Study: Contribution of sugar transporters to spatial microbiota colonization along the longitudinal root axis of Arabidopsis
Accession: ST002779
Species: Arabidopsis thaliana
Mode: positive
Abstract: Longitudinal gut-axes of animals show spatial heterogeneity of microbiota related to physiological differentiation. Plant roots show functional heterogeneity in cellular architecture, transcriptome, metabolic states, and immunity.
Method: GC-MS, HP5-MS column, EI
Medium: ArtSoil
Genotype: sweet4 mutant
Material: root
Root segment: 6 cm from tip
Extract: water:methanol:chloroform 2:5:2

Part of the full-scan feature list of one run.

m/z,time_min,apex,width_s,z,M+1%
309.1,14.90,1.6e3,2,1,29
188.0,14.90,1.5e3,3,-,-
279.0,14.90,1.4e3,2,-,-
332.1,14.90,1.4e3,3,-,-
90.0,14.90,1.3e3,3,-,-
114.0,14.90,1.3e3,2,-,-
89.0,14.91,8.6e3,2,-,-
191.1,14.91,7.8e3,2,-,-
305.1,14.91,6.4e3,2,-,-
235.1,14.91,4.7e3,2,1,21
214.0,14.91,3.3e3,2,-,-
143.0,14.91,3.2e3,3,-,-
306.1,14.91,2.9e3,2,-,-
172.0,14.91,2.7e3,3,-,-
102.0,14.91,2.3e3,3,-,-
376.1,14.91,2.0e3,2,-,-
173.0,14.91,1.9e3,2,-,-
323.1,14.91,1.7e3,2,-,-
242.0,14.91,1.6e3,2,-,-
247.0,14.91,1.6e3,2,-,-
273.0,14.91,1.5e3,2,-,-
365.1,14.91,1.3e3,2,-,-
278.1,14.91,2.7e3,2,-,-
234.1,14.91,2.7e3,2,-,-
300.1,14.91,2.1e3,3,1,31
244.1,14.91,1.8e3,2,-,-
337.1,14.91,1.7e3,2,1,37
215.0,14.91,1.3e3,2,-,-
202.1,14.92,4.5e3,2,-,-
328.1,14.92,1.8e3,2,-,-
280.1,14.95,5.6e3,2,-,-
179.0,14.95,3.5e3,2,-,-
354.1,14.95,1.5e3,2,-,-
246.0,14.96,1.3e3,3,-,-
245.0,14.96,3.0e3,3,-,-
390.1,14.96,1.8e3,2,1,39
299.2,14.97,3.1e3,2,-,-
205.1,15.01,7.0e3,2,1,21
244.1,15.01,6.6e3,2,-,-
319.1,15.01,3.0e3,2,1,33
204.1,15.03,3.2e3,2,-,-
231.0,15.06,1.4e3,3,-,-
319.1,15.07,3.0e3,2,1,34
333.1,15.08,4.3e3,2,1,33
160.0,15.08,1.8e3,3,-,-
332.1,15.09,4.3e3,2,-,-
204.0,15.11,3.6e3,3,-,-
429.1,15.12,2.3e3,2,-,-
340.9,15.12,2.1e3,2,1,36
355.0,15.12,2.0e3,2,-,-
281.0,15.13,5.8e3,2,-,-
221.0,15.13,3.9e3,2,1,27
503.1,15.13,2.1e3,2,1,50
282.0,15.13,2.0e3,2,-,-
219.0,15.16,1.3e3,4,-,-
361.1,15.17,2.2e3,2,1,29
217.1,15.17,8.6e3,3,-,-
319.1,15.19,1.3e3,4,1,34
331.1,15.25,1.6e3,4,-,-
99.0,15.26,1.3e3,3,-,-
227.1,15.28,2.9e3,2,1,23
246.0,15.28,1.3e3,2,-,-
292.1,15.31,2.6e3,2,-,-
333.1,15.32,2.9e3,2,1,26
319.1,15.32,2.7e3,3,1,26
305.1,15.32,2.3e3,3,-,-
129.0,15.33,3.7e3,2,-,-
361.1,15.33,2.2e3,2,1,32
231.0,15.33,1.6e3,2,-,-
243.0,15.33,1.6e3,2,-,-
189.0,15.33,3.1e3,2,-,-
203.0,15.33,1.3e3,3,-,-
291.1,15.38,2.8e3,2,-,-
157.0,15.39,2.6e3,2,-,-
247.1,15.39,1.5e3,2,-,-
237.0,15.43,1.4e3,2,1,20
293.2,15.44,7.4e3,2,1,30
210.9,15.46,3.1e3,1,1,18
201.1,15.47,2.1e3,5,-,-
243.0,15.47,1.9e3,2,-,-
332.1,15.48,1.7e3,2,-,-
190.0,15.49,1.6e3,2,-,-
411.1,15.50,2.6e3,2,1,41
174.0,15.50,1.4e3,2,-,-
480.2,15.50,1.3e3,2,1,28
230.1,15.50,2.1e3,5,-,-
116.0,15.52,6.5e3,2,-,-
161.0,15.52,3.4e3,2,-,-
88.0,15.52,1.3e3,4,-,-
361.1,15.53,3.1e3,2,1,29
286.2,15.54,1.0e4,2,1,32
160.1,15.54,2.7e3,2,-,-
220.1,15.54,2.6e3,2,-,-
204.1,15.55,7.3e3,2,-,-
191.0,15.55,6.4e3,3,1,23
331.1,15.55,4.8e3,2,-,-
102.0,15.55,2.2e3,3,-,-
169.0,15.55,1.3e3,3,-,-
189.1,15.55,1.0e4,2,-,-
307.1,15.55,8.6e3,2,1,27
277.1,15.55,7.6e3,2,1,31
129.0,15.55,7.3e3,2,-,-
433.2,15.55,6.3e3,2,1,41
157.0,15.55,5.3e3,2,1,21
435.2,15.55,4.6e3,2,1,41
229.1,15.55,4.5e3,2,-,-
291.1,15.55,3.1e3,2,-,-
190.0,15.55,3.0e3,2,-,-
345.1,15.55,2.5e3,2,-,-
332.1,15.55,1.8e3,2,-,-
175.0,15.55,1.8e3,2,-,-
406.1,15.55,1.5e3,2,-,-
407.1,15.55,1.3e3,2,-,-
359.2,15.55,6.8e3,2,1,36
143.0,15.55,4.3e3,3,-,-
245.0,15.55,2.8e3,2,-,-
423.2,15.55,1.7e3,2,1,41
231.0,15.55,1.6e3,2,-,-
297.0,15.57,1.3e3,3,-,-
221.1,15.58,6.3e3,4,1,25
295.1,15.58,3.0e3,3,1,33
270.2,15.58,2.7e3,2,-,-
281.0,15.58,3.3e3,3,-,-
140.0,15.59,4.4e3,2,-,-
290.0,15.60,1.3e3,2,-,-
246.0,15.61,1.7e3,2,-,-
110.1,15.62,2.4e3,2,-,-
84.1,15.63,1.1e4,2,-,-
99.1,15.63,9.6e3,2,-,-
70.1,15.63,8.4e3,2,-,-
188.1,15.63,7.4e3,2,-,-
215.1,15.63,7.3e3,2,-,-
93.0,15.63,6.5e3,2,-,-
213.1,15.63,5.9e3,2,1,21
199.1,15.63,5.8e3,2,-,-
96.1,15.63,5.6e3,2,-,-
107.0,15.63,5.3e3,2,-,-
154.1,15.63,4.4e3,1,-,-
86.0,15.63,3.9e3,2,-,-
123.1,15.63,3.8e3,2,-,-
216.1,15.63,3.8e3,2,-,-
155.0,15.63,3.2e3,2,-,-
153.1,15.63,2.6e3,2,-,-
141.0,15.63,2.2e3,2,-,-
137.0,15.63,2.1e3,2,-,-
168.1,15.63,2.0e3,2,-,-
167.1,15.63,1.9e3,2,-,-
90.0,15.63,1.8e3,2,-,-
196.1,15.63,1.5e3,2,-,-
124.0,15.63,1.4e3,2,-,-
297.1,15.63,1.4e3,2,-,-
71.1,15.63,1.2e4,2,-,-
257.1,15.63,1.1e4,2,1,30
89.0,15.63,1.1e4,2,-,-
271.2,15.63,1.1e4,2,-,-
109.1,15.63,1.0e4,2,-,-
85.1,15.63,9.3e3,2,-,-
299.2,15.63,8.7e3,2,1,30
112.1,15.63,8.3e3,2,-,-
227.1,15.63,8.0e3,2,1,26
173.1,15.63,6.7e3,2,-,-
157.0,15.63,6.2e3,2,-,-
101.0,15.63,6.1e3,2,-,-
135.1,15.63,5.6e3,2,1,16
283.2,15.63,5.2e3,2,1,27
241.2,15.63,5.1e3,2,-,-
121.1,15.63,5.1e3,2,-,-
115.0,15.63,5.0e3,2,-,-
174.1,15.63,4.7e3,2,-,-
195.1,15.63,4.6e3,2,-,-
68.1,15.63,4.6e3,2,-,-
327.3,15.63,4.5e3,2,-,-
87.0,15.63,4.4e3,2,-,-
189.1,15.63,4.4e3,2,-,-
82.1,15.63,4.2e3,2,-,-
230.1,15.63,4.0e3,2,-,-
91.0,15.63,3.9e3,2,-,-
125.1,15.63,3.8e3,2,-,-
172.1,15.63,3.7e3,2,-,-
113.0,15.63,3.6e3,2,-,-
272.1,15.63,3.5e3,2,-,-
255.1,15.63,3.5e3,2,1,28
139.0,15.63,2.9e3,2,-,-
182.1,15.63,2.9e3,2,-,-
311.2,15.63,2.8e3,2,-,-
209.0,15.63,2.8e3,3,-,-
88.0,15.63,2.3e3,2,-,-
200.1,15.63,1.7e3,2,-,-
242.1,15.63,1.5e3,2,-,-
181.1,15.63,1.5e3,2,-,-
183.1,15.63,1.4e3,2,-,-
204.1,15.63,7.8e3,2,-,-
219.1,15.63,3.7e3,2,-,-
231.1,15.63,3.0e3,2,-,-
163.0,15.63,2.5e3,2,-,-
175.0,15.63,2.0e3,2,-,-
332.1,15.63,1.7e3,2,-,-
151.0,15.63,1.5e3,2,-,-
177.0,15.63,1.4e3,2,-,-
273.1,15.63,1.3e3,2,-,-
